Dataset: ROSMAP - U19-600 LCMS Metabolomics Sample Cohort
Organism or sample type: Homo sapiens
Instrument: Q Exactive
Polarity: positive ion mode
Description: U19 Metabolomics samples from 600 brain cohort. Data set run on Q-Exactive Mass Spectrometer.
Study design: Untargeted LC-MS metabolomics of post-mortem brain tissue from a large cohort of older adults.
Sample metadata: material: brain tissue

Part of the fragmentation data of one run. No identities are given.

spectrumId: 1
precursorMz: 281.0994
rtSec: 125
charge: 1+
peakList:
  59.9187: 206
  62.0618: 215
  63.9206: 223
  65.8904: 264
  83.0219: 242
  84.0813: 372
  85.0331: 280
  86.0969: 496
  91.1261: 323
  91.8870: 419
  136.0962: 265
  179.9417: 338
  281.0996: 999

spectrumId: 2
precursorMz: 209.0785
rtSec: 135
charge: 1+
peakList:
  71.0499: 59
  81.0086: 54
  84.9604: 70
  95.0859: 71
  97.0655: 58
  99.0808: 55
  105.0338: 159
  107.0858: 139
  109.0654: 54
  121.1015: 73
  123.0806: 170
  135.0806: 75
  149.0597: 162
  149.0963: 65
  151.0394: 105
  151.1116: 91
  153.0915: 62
  163.0757: 55
  173.1323: 56
  187.9166: 140
  192.1016: 80
  209.0784: 999

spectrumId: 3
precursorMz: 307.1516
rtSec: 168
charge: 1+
peakList:
  57.0416: 32
  70.0657: 38
  84.0450: 62
  86.0971: 55
  93.0702: 45
  97.0651: 45
  99.0443: 91
  107.0858: 50
  111.0804: 57
  125.0960: 56
  130.0500: 61
  167.0679: 60
  169.1690: 45
  179.0488: 59
  181.0493: 97
  189.1086: 40
  231.1749: 45
  249.1096: 77
  255.2921: 42
  307.1513: 999

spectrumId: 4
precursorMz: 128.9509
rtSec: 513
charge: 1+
peakList:
  72.9377: 12
  77.9994: 157
  84.0449: 32
  86.0069: 54
  87.0045: 999
  88.9531: 16
  96.0098: 79
  97.0080: 26
  111.9686: 51
  113.9639: 725
